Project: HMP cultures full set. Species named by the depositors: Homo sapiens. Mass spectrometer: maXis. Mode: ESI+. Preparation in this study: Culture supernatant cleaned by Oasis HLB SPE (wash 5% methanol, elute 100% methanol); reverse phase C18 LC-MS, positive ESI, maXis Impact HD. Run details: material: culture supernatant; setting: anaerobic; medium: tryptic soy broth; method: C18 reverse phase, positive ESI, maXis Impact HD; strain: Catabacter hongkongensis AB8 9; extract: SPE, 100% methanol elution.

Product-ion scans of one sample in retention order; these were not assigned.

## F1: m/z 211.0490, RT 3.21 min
82.0329 (0.02) 86.0576 (0.20) 97.0216 (0.03) 98.0159 (0.09) 105.9800 (0.02) 114.0389 (0.03) 125.9927 (0.02) 137.0373 (0.02) 138.0655 (0.08) 141.0359 (0.02) 142.0565 (0.02) 143.9330 (0.02) 149.0697 (0.02) 152.9894 (0.02) 152.9976 (0.03) 153.9832 (0.02) 154.0059 (0.05) 183.0650 (0.05) 183.0860 (0.02) 204.9190 (0.02) 206.9103 (0.02) 211.0480 (1.00)

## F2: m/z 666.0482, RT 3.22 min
180.0203 (0.73) 181.0231 (0.13) 182.0349 (0.16) 182.0724 (0.05) 223.0814 (0.17) 229.0523 (0.13) 245.0018 (0.09) 251.0623 (0.49) 252.0629 (0.08) 263.0226 (0.05) 279.0445 (1.00) 280.0482 (0.15) 307.0274 (0.41) 308.0293 (0.09) 326.0577 (0.14) 360.0307 (0.17) 404.0359 (0.34) 405.0393 (0.05) 664.0443 (0.04) 666.0492 (0.27)

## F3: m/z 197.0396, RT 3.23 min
98.0145 (0.19) 100.0291 (0.07) 109.0508 (0.05) 110.9962 (0.05) 120.0343 (0.04) 124.0547 (0.14) 127.9597 (0.05) 136.0176 (0.04) 137.0011 (0.05) 142.0789 (0.06) 149.0331 (0.05) 154.0243 (0.06) 161.9692 (0.08) 169.0590 (0.16) 178.0443 (0.06) 179.0590 (0.04) 181.0039 (0.04) 197.0389 (1.00)

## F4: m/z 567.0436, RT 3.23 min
84.0063 (0.12) 86.0554 (0.24) 101.0275 (0.11) 116.0189 (0.06) 120.0255 (0.30) 180.0213 (0.52) 181.0179 (0.12) 182.0365 (0.18) 182.0709 (0.08) 183.0677 (0.12) 223.0803 (0.19) 229.0514 (0.13) 230.0133 (0.07) 245.0031 (0.95) 251.0633 (0.39) 252.0654 (0.11) 279.0441 (1.00) 280.0482 (0.09) 307.0296 (0.18) 342.0310 (0.07) 404.0381 (0.10) 405.0425 (0.08)

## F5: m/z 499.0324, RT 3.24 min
86.0585 (0.20) 120.0280 (0.32) 132.0436 (0.15) 166.0152 (0.15) 180.0201 (0.38) 181.0213 (0.19) 182.0375 (0.23) 188.0233 (0.19) 208.0278 (0.15) 209.0380 (0.24) 229.0550 (1.00) 230.0061 (0.18) 235.0164 (0.15) 243.9837 (0.20) 244.0282 (0.17) 315.0298 (0.60) 343.0120 (0.94) 357.0135 (0.18) 370.9907 (0.20) 383.0660 (0.15) 467.9969 (0.24) 497.0198 (0.17)

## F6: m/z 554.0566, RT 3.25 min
84.0083 (0.05) 86.0575 (0.16) 101.0258 (0.05) 120.0265 (0.15) 125.9981 (0.05) 147.9937 (0.05) 154.0524 (0.35) 155.0542 (0.05) 167.0442 (0.05) 182.0350 (0.17) 195.0248 (0.08) 215.0419 (0.05) 217.0378 (0.14) 229.0511 (0.05) 245.0034 (1.00) 246.0069 (0.10) 253.0766 (0.08) 281.0585 (0.13) 342.0261 (0.08) 368.0625 (0.07) 455.0598 (0.15) 472.0861 (0.04)

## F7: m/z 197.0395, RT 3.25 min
97.0565 (0.05) 98.0152 (0.04) 100.0248 (0.04) 110.0224 (0.04) 124.0682 (0.05) 126.0214 (0.03) 141.0777 (0.05) 149.9765 (0.04) 152.0311 (0.04) 154.0087 (0.14) 169.0580 (0.14) 170.0600 (0.04) 197.0389 (1.00)

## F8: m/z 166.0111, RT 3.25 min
82.0270 (0.10) 84.9213 (0.05) 93.0303 (0.05) 96.0375 (0.08) 111.0665 (0.17) 120.0264 (1.00) 121.0139 (0.05) 121.0278 (0.09) 130.9831 (0.05) 138.0638 (0.15) 139.0616 (0.06) 148.9937 (0.06) 166.0137 (0.22)

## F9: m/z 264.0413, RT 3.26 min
99.0361 (0.11) 120.0265 (0.95) 121.0287 (0.06) 166.0114 (1.00) 167.0145 (0.12)

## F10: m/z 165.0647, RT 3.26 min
81.0228 (0.05) 82.0278 (0.63) 83.0359 (0.09) 84.9210 (0.05) 93.0293 (0.06) 95.0410 (0.06) 96.0376 (1.00) 102.9345 (0.06) 103.0080 (0.04) 104.9939 (0.05) 111.0675 (0.82) 112.0676 (0.11) 119.0054 (0.05) 120.0254 (0.48) 120.1148 (0.06) 121.0470 (0.14) 125.0970 (0.06) 136.0148 (0.06) 138.0659 (0.87) 139.0725 (0.05) 149.0437 (0.05) 165.0612 (0.22)

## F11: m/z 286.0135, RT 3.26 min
83.0210 (0.14) 98.0105 (0.11) 110.0251 (0.09) 116.0193 (0.07) 119.8608 (0.13) 130.0065 (0.09) 135.0288 (0.08) 138.0072 (0.08) 143.9819 (0.08) 151.9353 (0.10) 166.9904 (0.09) 174.9376 (0.26) 183.0975 (0.09) 188.0024 (0.07) 206.0359 (0.08) 207.0580 (0.08) 245.0262 (0.09) 249.9689 (0.07) 251.0408 (0.28) 270.0980 (0.09) 283.9641 (0.10) 286.0131 (1.00)

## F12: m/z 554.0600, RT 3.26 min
84.0055 (0.09) 86.0578 (0.23) 101.0247 (0.10) 120.0257 (0.17) 147.9915 (0.10) 154.0533 (0.58) 182.0348 (0.16) 195.0257 (0.15) 215.0429 (0.10) 217.0343 (0.19) 230.0114 (0.08) 238.0436 (0.06) 245.0033 (1.00) 246.0062 (0.14) 253.0706 (0.05) 281.0614 (0.17) 314.0442 (0.06) 342.0293 (0.11) 360.0268 (0.08) 455.0588 (0.27) 456.0729 (0.10) 535.0675 (0.08)

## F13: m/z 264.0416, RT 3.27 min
99.0353 (0.11) 120.0268 (0.91) 166.0122 (1.00) 167.0156 (0.07) 218.0578 (0.06) 264.0418 (0.05)

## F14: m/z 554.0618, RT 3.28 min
84.0061 (0.18) 86.0577 (0.18) 116.0176 (0.18) 120.0258 (0.11) 130.0022 (0.08) 154.0530 (0.46) 182.0353 (0.14) 194.0372 (0.09) 209.0038 (0.07) 211.0486 (0.09) 217.0393 (0.15) 228.0020 (0.10) 229.0496 (0.21) 245.0054 (1.00) 246.0081 (0.19) 281.0602 (0.13) 326.0635 (0.17) 342.0257 (0.16) 360.0320 (0.21) 455.0601 (0.15) 456.0675 (0.08) 535.0729 (0.07)

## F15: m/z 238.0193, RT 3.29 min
83.0460 (0.02) 127.0001 (0.02) 129.0114 (0.02) 145.0378 (0.02) 152.9933 (0.02) 155.9828 (0.02) 162.9653 (0.03) 163.9786 (0.04) 176.0304 (0.08) 177.9897 (0.07) 178.9969 (0.05) 181.0050 (0.02) 189.9872 (0.04) 190.0328 (0.02) 197.0340 (0.04) 206.0028 (0.05) 207.0065 (0.03) 207.9947 (0.04) 220.0184 (0.10) 221.9949 (0.03) 222.9953 (0.02) 238.0189 (1.00)

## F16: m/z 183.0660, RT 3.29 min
80.0132 (0.49) 82.0274 (0.08) 85.0327 (0.16) 88.8874 (0.09) 99.9003 (0.17) 115.9973 (0.26) 116.8865 (0.19) 118.0127 (0.13) 125.9957 (0.18) 126.9105 (0.15) 127.0648 (0.12) 136.0492 (1.00) 137.0584 (0.14) 140.0057 (0.12) 140.9821 (0.18) 141.8951 (0.43) 154.0196 (0.13) 161.0123 (0.17) 164.9710 (0.11) 169.0093 (0.27)

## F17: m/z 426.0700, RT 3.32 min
86.0582 (0.14) 184.0500 (0.07) 215.0446 (1.00) 216.0439 (0.14) 309.0454 (0.13) 424.0409 (0.10)

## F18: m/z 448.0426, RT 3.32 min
86.0553 (0.09) 120.0280 (0.05) 130.0103 (0.04) 133.0065 (0.03) 136.0141 (0.06) 164.9879 (0.03) 170.0135 (0.05) 171.0282 (0.03) 187.9882 (0.03) 188.0592 (0.03) 199.0271 (0.03) 229.0531 (0.06) 230.0577 (0.03) 261.9924 (0.03) 307.0578 (0.03) 334.0100 (0.03) 349.0166 (0.10) 359.0019 (0.04) 384.0628 (0.04) 402.0144 (0.03) 445.9929 (0.03) 448.0428 (1.00)

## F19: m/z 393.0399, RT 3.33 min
83.0234 (0.07) 86.0580 (0.38) 110.0228 (0.18) 116.0184 (0.29) 132.0427 (0.12) 183.0659 (0.28) 211.0527 (0.13) 215.9449 (0.07) 229.0529 (1.00) 230.0535 (0.11) 231.0232 (0.22) 232.0347 (0.07) 233.9434 (0.13) 251.9522 (0.10) 259.0055 (0.16) 279.0309 (0.07) 318.9990 (0.27) 346.9825 (0.44) 347.9889 (0.11) 356.0150 (0.08) 372.0294 (0.08) 393.0361 (0.10)

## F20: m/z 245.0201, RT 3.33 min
85.9123 (0.09) 98.0181 (0.16) 110.0255 (0.16) 116.0191 (0.08) 120.0291 (0.36) 127.0187 (0.11) 129.0355 (0.10) 129.9965 (0.15) 131.9473 (0.15) 134.9816 (0.09) 137.9801 (0.09) 138.9095 (0.10) 140.0788 (0.11) 148.0117 (0.13) 149.9538 (0.12) 153.9797 (0.10) 154.0034 (0.26) 154.9981 (0.08) 181.0222 (0.33) 226.9896 (0.17) 227.0543 (0.12) 245.0226 (1.00)

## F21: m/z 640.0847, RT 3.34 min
86.0585 (0.11) 116.0176 (0.11) 154.0530 (0.29) 211.0523 (0.07) 217.0378 (0.11) 229.0531 (0.21) 230.0122 (0.12) 230.0547 (0.08) 253.0775 (0.12) 263.0222 (0.22) 287.0202 (0.12) 326.0612 (0.18) 344.0228 (0.11) 360.0309 (1.00) 361.0358 (0.15) 412.0255 (0.08) 587.0154 (0.07) 637.0192 (0.10) 637.5178 (0.07) 638.0033 (0.10) 638.5342 (0.11) 640.0839 (0.08)

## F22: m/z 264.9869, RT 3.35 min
80.0154 (0.05) 86.0553 (0.08) 103.0085 (0.05) 120.0258 (0.09) 122.0258 (0.07) 147.0471 (0.07) 153.0325 (0.05) 154.9481 (0.07) 165.9471 (0.05) 166.0130 (0.17) 166.9736 (0.06) 169.0456 (0.06) 180.0925 (0.07) 192.9977 (0.07) 208.9997 (0.05) 219.0862 (0.07) 223.0892 (0.10) 224.9449 (0.05) 229.9440 (0.05) 240.8547 (0.06) 241.0191 (0.08) 264.9860 (1.00)

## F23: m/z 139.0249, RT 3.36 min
96.0195 (0.05) 99.9031 (0.05) 109.0254 (0.06) 111.0146 (0.09) 121.0231 (0.28) 122.0256 (0.04) 139.0250 (1.00)

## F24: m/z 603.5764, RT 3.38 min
86.0582 (0.18) 101.0246 (0.14) 120.0273 (0.26) 136.0144 (0.14) 154.0545 (0.60) 167.0437 (0.08) 182.0384 (0.26) 195.0272 (0.10) 199.0210 (0.16) 217.0354 (0.12) 227.0028 (0.32) 230.0115 (0.27) 253.0813 (0.12) 281.0611 (0.20) 342.0310 (0.24) 343.0330 (0.08) 344.0298 (1.00) 345.0316 (0.13) 368.0631 (0.09) 455.0627 (0.25) 583.0681 (0.60) 584.0672 (0.19)

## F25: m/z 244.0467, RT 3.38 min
85.0269 (0.21) 86.0581 (1.00) 87.0599 (0.05) 98.0176 (0.10) 99.0212 (0.04) 113.0105 (0.53) 114.0127 (0.08) 120.0276 (0.13) 121.0299 (0.08) 132.0418 (0.27) 137.0039 (0.04) 152.9983 (0.05) 154.0025 (0.08) 156.0688 (0.04) 170.0805 (0.04) 170.9529 (0.04) 198.0589 (0.40) 199.0734 (0.08) 210.0668 (0.05) 216.0626 (0.05) 217.0275 (0.05) 227.0643 (0.05)

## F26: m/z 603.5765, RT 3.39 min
86.0582 (0.16) 101.0256 (0.13) 120.0275 (0.21) 136.0168 (0.20) 154.0550 (0.79) 155.0573 (0.08) 182.0388 (0.23) 199.0198 (0.17) 217.0374 (0.14) 227.0040 (0.37) 229.0188 (0.13) 230.0129 (0.17) 245.0166 (0.09) 253.0811 (0.13) 281.0611 (0.24) 342.0349 (0.19) 344.0300 (1.00) 345.0312 (0.19) 455.0663 (0.23) 555.0863 (0.10) 583.0673 (0.60) 584.0698 (0.26)

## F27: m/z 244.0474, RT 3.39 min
83.9988 (0.09) 85.0271 (0.41) 86.0311 (0.08) 86.0582 (0.84) 95.0457 (0.10) 98.0199 (0.15) 113.0096 (1.00) 113.1196 (0.09) 114.0152 (0.09) 120.0266 (0.29) 121.0476 (0.11) 132.0426 (0.29) 144.0460 (0.10) 153.0214 (0.10) 154.0089 (0.36) 166.9671 (0.11) 189.0569 (0.09) 198.0625 (0.41) 199.0625 (0.08) 208.9606 (0.08) 224.9785 (0.09) 242.0451 (0.09)

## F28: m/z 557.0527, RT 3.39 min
245.0238 (0.04) 263.0226 (0.22) 264.0273 (0.04) 295.0367 (0.41) 296.0374 (0.12) 360.0346 (1.00) 361.0378 (0.22) 392.0443 (0.05) 555.5317 (0.04)

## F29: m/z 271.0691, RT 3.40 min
102.0542 (0.18) 106.0398 (0.18) 131.0269 (0.16) 139.0028 (0.16) 156.9952 (0.13) 159.9718 (0.11) 168.0065 (0.09) 174.9261 (0.11) 185.0046 (0.13) 186.0222 (0.13) 195.0507 (0.10) 201.9725 (0.13) 237.9120 (0.12) 255.0493 (0.39) 256.1525 (0.34) 271.0699 (1.00)

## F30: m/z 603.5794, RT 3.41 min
86.0574 (0.18) 120.0258 (0.20) 136.0172 (0.13) 154.0554 (0.35) 155.0133 (0.08) 182.0366 (0.13) 199.0215 (0.10) 217.0384 (0.14) 227.0023 (0.23) 229.0541 (0.13) 230.0129 (0.19) 245.0211 (0.11) 247.0235 (0.13) 253.0814 (0.09) 281.0633 (0.16) 342.0337 (0.10) 344.0311 (1.00) 345.0346 (0.15) 455.0654 (0.23) 555.0878 (0.08) 583.0709 (0.36) 584.0736 (0.21)

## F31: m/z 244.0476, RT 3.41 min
85.0257 (0.05) 86.0582 (0.28) 95.0063 (0.05) 95.0438 (0.06) 104.9933 (0.07) 112.9658 (0.06) 113.0100 (1.00) 120.0312 (0.21) 132.0440 (0.18) 142.0047 (0.08) 142.9756 (0.04) 143.9366 (0.04) 149.0683 (0.04) 154.0079 (0.07) 170.0827 (0.05) 181.0207 (0.06) 181.9781 (0.06) 198.0638 (0.11) 217.0443 (0.04) 219.0304 (0.07)

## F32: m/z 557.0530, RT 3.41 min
98.0173 (0.05) 170.0435 (0.12) 213.0237 (0.05) 229.0526 (0.07) 245.0055 (0.05) 263.0236 (0.23) 264.0257 (0.06) 285.9388 (0.06) 295.0344 (0.60) 360.0342 (1.00) 361.0373 (0.24) 392.0409 (0.04) 554.0218 (0.04)

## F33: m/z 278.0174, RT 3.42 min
85.0248 (0.07) 86.0584 (0.11) 91.0147 (0.08) 93.0287 (0.05) 95.0398 (0.05) 103.0075 (0.06) 120.0014 (0.06) 120.0279 (1.00) 132.0434 (0.08) 136.0098 (0.05) 166.0125 (0.44) 232.0269 (0.06) 250.0434 (0.04)

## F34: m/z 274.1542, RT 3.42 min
77.0048 (0.04) 88.0365 (0.03) 97.0254 (0.04) 106.0389 (0.09) 120.0264 (0.03) 180.9929 (0.06) 185.9736 (0.03) 200.9876 (0.03) 201.0572 (0.04) 203.0058 (0.03) 208.0098 (0.02) 214.0724 (0.04) 221.0582 (0.03) 226.9311 (0.03) 228.0992 (0.05) 233.0533 (0.06) 251.0570 (0.04) 256.1502 (0.11) 257.1568 (0.04) 266.9974 (0.06) 274.1527 (1.00)

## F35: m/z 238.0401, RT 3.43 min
109.0174 (0.05) 119.0337 (0.05) 120.0343 (0.03) 121.0388 (0.04) 136.0537 (0.03) 140.9953 (0.02) 148.0114 (0.06) 162.0228 (0.03) 164.9074 (0.02) 166.0188 (0.02) 178.0467 (0.57) 178.9909 (0.02) 179.0462 (0.04) 195.0541 (0.03) 205.9910 (0.02) 215.9665 (0.02) 238.0392 (1.00)

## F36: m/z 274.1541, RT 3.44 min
88.0360 (0.05) 106.0407 (0.05) 159.9777 (0.05) 178.9448 (0.05) 192.9168 (0.05) 199.9469 (0.05) 200.0519 (0.05) 200.0793 (0.05) 214.0482 (0.06) 228.0391 (0.23) 228.9649 (0.03) 229.9838 (0.04) 230.0412 (0.05) 231.0080 (0.09) 234.0198 (0.05) 253.9762 (0.03) 256.1490 (0.07) 259.9543 (0.03) 265.3119 (0.06) 274.1539 (1.00)

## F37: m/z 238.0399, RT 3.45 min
109.0161 (0.05) 110.0195 (0.07) 116.9808 (0.07) 125.9984 (0.06) 136.0548 (0.10) 136.9103 (0.07) 137.0360 (0.09) 140.9661 (0.06) 145.0276 (0.07) 150.0618 (0.05) 151.0229 (0.05) 152.0405 (0.05) 177.0311 (0.05) 178.0448 (0.81) 179.0477 (0.06) 184.9969 (0.16) 212.0721 (0.05) 217.0200 (0.06) 218.0545 (0.06) 221.0205 (0.05) 221.0596 (0.06) 238.0397 (1.00)

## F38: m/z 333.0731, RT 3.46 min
105.0226 (0.06) 117.0152 (0.05) 188.0600 (0.16) 189.0673 (0.04) 205.0843 (0.04) 229.0556 (0.04) 234.0487 (1.00) 235.0511 (0.18) 333.0759 (0.07)

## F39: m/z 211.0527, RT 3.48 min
85.0463 (0.01) 86.0590 (0.22) 98.0209 (0.02) 109.0190 (0.02) 110.0136 (0.02) 111.0328 (0.02) 114.0428 (0.05) 127.0319 (0.02) 138.0303 (0.03) 138.0703 (0.05) 138.9898 (0.02) 152.9615 (0.02) 152.9985 (0.02) 154.0076 (0.08) 182.9035 (0.01) 183.0715 (0.08) 193.0433 (0.01) 194.9921 (0.01) 195.0432 (0.02) 195.9578 (0.03) 201.9355 (0.02) 211.0530 (1.00)

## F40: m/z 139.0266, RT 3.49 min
81.0300 (0.12) 82.0351 (0.13) 87.9846 (0.18) 91.0149 (0.15) 95.0185 (0.14) 108.0227 (0.08) 109.0287 (0.10) 114.0391 (0.10) 119.9939 (0.11) 120.0123 (0.09) 121.0245 (0.44) 122.0236 (0.10) 139.0274 (1.00)

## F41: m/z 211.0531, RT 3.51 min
83.0365 (0.02) 86.0576 (0.29) 98.0171 (0.10) 111.9766 (0.03) 114.0401 (0.05) 137.0152 (0.03) 138.0699 (0.06) 139.0744 (0.03) 139.9119 (0.02) 152.9938 (0.02) 154.0064 (0.12) 154.0342 (0.04) 154.9044 (0.03) 155.0143 (0.07) 164.9827 (0.02) 166.9645 (0.02) 167.0546 (0.03) 169.9431 (0.03) 183.0742 (0.07) 184.0315 (0.02) 202.9357 (0.02) 211.0529 (1.00)

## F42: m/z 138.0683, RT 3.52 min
81.0357 (0.05) 82.0296 (0.55) 83.0507 (0.04) 91.0154 (0.03) 93.0307 (0.18) 94.0201 (0.05) 95.0295 (0.06) 95.0416 (0.09) 96.0376 (0.21) 100.9860 (0.03) 108.0332 (0.04) 109.0376 (0.10) 110.0494 (0.28) 121.0240 (0.07) 121.0507 (0.25) 122.0411 (0.04) 133.0201 (0.03) 138.0675 (1.00)

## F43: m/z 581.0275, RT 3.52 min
84.0079 (0.05) 86.0574 (0.04) 120.0262 (0.04) 175.0282 (0.03) 229.0148 (0.03) 229.0553 (0.07) 244.0272 (0.05) 245.0096 (0.04) 254.9569 (0.03) 297.0098 (0.04) 318.0248 (0.03) 345.0197 (0.04) 360.0079 (0.04) 397.0129 (0.03) 413.0128 (0.03) 465.0178 (0.04) 467.0131 (0.04) 531.5177 (0.14) 532.0175 (0.06) 532.5055 (0.03) 573.0222 (0.03) 581.0274 (1.00)

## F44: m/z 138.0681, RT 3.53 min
81.0362 (0.06) 82.0291 (0.32) 93.0255 (0.04) 95.0467 (0.04) 96.0370 (0.24) 99.9073 (0.03) 100.8997 (0.04) 105.8972 (0.03) 108.0304 (0.11) 109.0303 (0.04) 110.0495 (0.26) 121.0226 (0.08) 121.0437 (0.13) 123.0521 (0.07) 131.0142 (0.05) 133.0234 (0.04) 136.0306 (0.04) 136.0524 (0.10) 138.0677 (1.00)

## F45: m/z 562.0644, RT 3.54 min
84.0088 (0.15) 101.0282 (0.21) 118.0338 (0.24) 120.0262 (0.22) 171.0745 (0.15) 198.0259 (0.16) 199.0223 (0.19) 217.0385 (0.23) 219.0467 (0.15) 227.0052 (0.21) 245.0280 (0.41) 246.0262 (0.18) 249.0529 (0.42) 292.0436 (0.25) 295.0398 (0.45) 318.0507 (0.20) 344.0328 (1.00) 358.0538 (0.28) 361.0362 (0.19) 455.0778 (0.30) 486.0624 (0.45) 511.0477 (0.15)

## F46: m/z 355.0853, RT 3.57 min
96.0392 (0.13) 98.0179 (0.69) 112.0251 (0.17) 115.0073 (0.10) 124.0217 (0.78) 125.0220 (0.12) 129.0135 (0.10) 131.0278 (0.17) 132.0460 (0.10) 138.0332 (0.20) 142.0173 (0.15) 154.9973 (0.15) 157.0381 (0.10) 159.0473 (1.00) 185.0516 (0.61) 209.0388 (0.66) 222.0500 (0.10) 278.9919 (0.09) 289.7240 (0.10) 293.0290 (0.11) 343.9956 (0.09) 355.0852 (0.46)

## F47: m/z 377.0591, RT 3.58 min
86.0565 (0.06) 101.0284 (0.05) 118.0372 (0.05) 120.0290 (0.22) 145.0420 (0.04) 160.0096 (0.05) 166.0180 (0.13) 167.9876 (0.05) 194.0322 (0.04) 205.0113 (0.05) 209.0431 (0.05) 212.9761 (0.04) 214.0200 (0.04) 225.9907 (0.06) 236.9022 (0.05) 246.9704 (0.04) 268.0234 (0.08) 279.9535 (0.05) 333.0200 (0.07) 339.0009 (0.04) 351.0312 (0.06) 377.0558 (1.00)

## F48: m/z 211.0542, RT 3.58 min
86.0590 (0.16) 98.0192 (0.04) 104.9879 (0.02) 113.0114 (0.02) 114.0431 (0.07) 123.9487 (0.01) 131.0243 (0.01) 137.0129 (0.02) 138.0684 (0.02) 140.0824 (0.02) 150.0309 (0.02) 153.0013 (0.04) 153.0226 (0.02) 154.0082 (0.04) 155.0844 (0.04) 167.9908 (0.02) 183.0736 (0.08) 184.0751 (0.04) 184.9237 (0.02) 185.0824 (0.02) 194.0286 (0.02) 211.0544 (1.00)

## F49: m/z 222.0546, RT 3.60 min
117.9804 (0.09) 119.0112 (0.07) 121.0351 (0.48) 135.0244 (0.08) 135.9939 (0.05) 146.0396 (0.07) 148.9563 (0.05) 159.0571 (0.06) 161.0332 (0.09) 161.0491 (0.11) 174.0159 (0.05) 174.0479 (0.07) 176.0697 (1.00) 177.0740 (0.18) 178.9723 (0.05) 179.0342 (0.06) 182.9149 (0.06) 191.9258 (0.06) 201.0084 (0.10) 205.0008 (0.07) 212.8566 (0.05) 222.0528 (0.55)

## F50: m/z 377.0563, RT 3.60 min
86.0571 (0.05) 105.0017 (0.03) 107.0040 (0.03) 119.0364 (0.03) 120.0020 (0.03) 120.0284 (0.17) 125.0539 (0.03) 130.0112 (0.03) 146.9948 (0.03) 166.0116 (0.14) 167.0450 (0.03) 180.9043 (0.04) 184.0563 (0.05) 191.9904 (0.03) 238.8436 (0.04) 257.9555 (0.03) 258.9834 (0.03) 266.8967 (0.03) 287.0305 (0.09) 316.9408 (0.03) 364.9868 (0.03) 377.0595 (1.00)

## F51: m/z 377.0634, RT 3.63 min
86.0462 (0.05) 86.0623 (0.05) 106.0045 (0.04) 116.0272 (0.04) 125.0487 (0.05) 130.8733 (0.04) 147.0083 (0.04) 148.0119 (0.07) 152.0156 (0.04) 157.9806 (0.04) 183.0566 (0.05) 189.0515 (0.04) 199.0114 (0.04) 202.0002 (0.04) 212.0205 (0.04) 212.0805 (0.05) 219.0149 (0.05) 231.9402 (0.04) 315.0656 (0.04) 328.9825 (0.06) 331.9734 (0.06) 377.0624 (1.00)

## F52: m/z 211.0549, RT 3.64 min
84.9237 (0.02) 86.0603 (0.21) 92.9743 (0.02) 98.0197 (0.15) 110.0150 (0.01) 114.0402 (0.05) 122.9883 (0.01) 126.0245 (0.02) 137.0112 (0.02) 138.0699 (0.06) 140.0887 (0.02) 145.8840 (0.02) 148.8604 (0.01) 153.0034 (0.02) 154.0071 (0.06) 155.0890 (0.04) 156.9517 (0.02) 158.0229 (0.02) 165.0721 (0.05) 168.9048 (0.02) 183.0744 (0.05) 211.0541 (1.00)

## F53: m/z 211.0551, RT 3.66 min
81.0364 (0.03) 86.0595 (0.16) 98.0182 (0.13) 99.0207 (0.03) 109.0186 (0.04) 109.0558 (0.07) 114.0104 (0.03) 114.0452 (0.05) 125.0414 (0.04) 126.0472 (0.02) 136.0644 (0.02) 138.0690 (0.05) 139.0175 (0.09) 140.9863 (0.03) 152.0607 (0.04) 154.0069 (0.04) 167.0728 (0.06) 175.9943 (0.02) 183.0725 (0.08) 185.0771 (0.03) 195.0537 (0.03) 211.0562 (1.00)

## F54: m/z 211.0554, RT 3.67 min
83.0493 (0.01) 86.0601 (0.18) 98.0182 (0.03) 107.0377 (0.01) 109.0535 (0.05) 114.0452 (0.01) 121.0242 (0.01) 125.0453 (0.02) 127.0346 (0.03) 130.9106 (0.01) 138.0666 (0.02) 139.0152 (0.02) 151.0769 (0.02) 154.0120 (0.03) 155.0804 (0.01) 167.0702 (0.03) 183.0736 (0.04) 184.0752 (0.02) 194.0330 (0.01) 195.0570 (0.14) 204.9436 (0.01) 211.0551 (1.00)

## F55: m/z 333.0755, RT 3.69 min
86.0615 (0.13) 120.0351 (0.12) 126.0296 (0.07) 131.9964 (0.07) 132.0239 (0.06) 147.0509 (0.06) 155.0099 (0.07) 174.0570 (0.24) 175.0595 (0.09) 205.0098 (0.11) 208.8842 (0.06) 220.0414 (1.00) 221.0469 (0.15) 223.9170 (0.07) 228.9725 (0.08) 261.0032 (0.07) 268.0548 (0.07) 284.0178 (0.10) 287.0223 (0.11) 310.0073 (0.09) 312.9827 (0.08) 330.9685 (0.08)

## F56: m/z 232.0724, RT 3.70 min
79.0227 (0.07) 83.0222 (0.06) 84.9253 (0.04) 100.0359 (0.11) 112.0557 (0.05) 119.0318 (0.17) 120.0324 (0.06) 125.0180 (0.07) 126.0350 (0.05) 129.0512 (0.04) 138.8976 (0.05) 145.9867 (0.07) 161.0067 (0.03) 170.9430 (0.06) 190.9818 (0.06) 204.9969 (0.05) 208.8630 (0.08) 210.9699 (0.07) 221.9907 (0.07) 232.0741 (1.00)

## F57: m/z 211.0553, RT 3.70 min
79.0168 (0.01) 84.9920 (0.02) 86.0597 (0.12) 95.0434 (0.01) 98.0206 (0.05) 111.9751 (0.02) 114.0432 (0.05) 122.9938 (0.02) 128.9430 (0.02) 136.0270 (0.02) 138.0708 (0.05) 154.0041 (0.03) 155.0868 (0.03) 167.0872 (0.02) 168.0854 (0.02) 177.0214 (0.02) 183.0690 (0.05) 187.9415 (0.01) 194.0417 (0.02) 195.0469 (0.01) 209.0349 (0.01) 211.0536 (1.00)

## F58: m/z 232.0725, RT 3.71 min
86.0245 (0.06) 91.0075 (0.04) 100.0374 (0.05) 119.0314 (0.15) 183.0348 (0.07) 184.9425 (0.06) 186.0538 (0.04) 188.0050 (0.08) 197.0448 (0.04) 198.9552 (0.05) 200.0212 (0.03) 202.9363 (0.05) 208.9881 (0.07) 232.0696 (1.00)

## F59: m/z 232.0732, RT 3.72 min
98.0165 (0.11) 115.0062 (0.09) 119.0376 (0.08) 126.0324 (0.18) 127.0404 (0.07) 128.9666 (0.08) 131.0348 (0.08) 138.0090 (0.07) 152.0888 (0.07) 158.0264 (0.05) 171.0321 (0.10) 178.0351 (0.06) 181.0255 (0.05) 182.0212 (0.07) 190.9231 (0.07) 191.0408 (0.07) 192.8282 (0.05) 197.0697 (0.05) 202.9817 (0.09) 205.0479 (0.06) 227.9572 (0.07) 232.0727 (1.00)

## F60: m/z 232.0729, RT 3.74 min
84.9232 (0.11) 91.0129 (0.06) 98.0185 (0.13) 119.0183 (0.05) 119.0388 (0.17) 186.0723 (0.07) 188.9291 (0.08) 189.0386 (0.08) 207.9850 (0.12) 232.0747 (1.00)

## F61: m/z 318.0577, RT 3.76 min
84.0445 (0.07) 84.9236 (0.07) 105.0254 (0.08) 113.0121 (1.00) 114.0054 (0.11) 130.9485 (0.12) 147.0498 (0.06) 158.9612 (0.07) 161.9205 (0.11) 162.0581 (0.06) 173.0655 (0.06) 184.0255 (0.08) 185.0108 (0.10) 191.0475 (0.06) 209.9523 (0.06) 227.0361 (0.07) 237.0318 (0.05) 245.0211 (0.11) 288.9906 (0.09) 297.0707 (0.08) 299.0933 (0.05) 300.9568 (0.06)

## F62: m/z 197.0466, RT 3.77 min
83.0526 (0.03) 84.9265 (0.03) 109.0292 (0.03) 124.0591 (0.05) 125.0547 (0.02) 125.0793 (0.02) 128.0351 (0.03) 130.9536 (0.03) 137.0156 (0.03) 141.0340 (0.02) 141.0737 (0.02) 150.0668 (0.02) 154.0043 (0.05) 155.0094 (0.02) 169.0628 (0.23) 169.9761 (0.03) 172.9849 (0.02) 174.8880 (0.02) 175.9699 (0.03) 179.0219 (0.03) 192.9211 (0.02) 197.0476 (1.00)

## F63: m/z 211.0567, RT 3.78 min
84.0432 (0.01) 86.0609 (0.13) 97.0237 (0.01) 98.0200 (0.09) 100.0106 (0.01) 114.0454 (0.06) 115.0436 (0.02) 127.0327 (0.01) 129.8793 (0.01) 138.0655 (0.02) 139.0358 (0.01) 153.0043 (0.02) 154.0082 (0.02) 155.0916 (0.06) 180.0161 (0.02) 183.0720 (0.04) 189.9407 (0.01) 192.9961 (0.01) 194.0328 (0.01) 208.9260 (0.01) 209.0387 (0.03) 211.0573 (1.00)
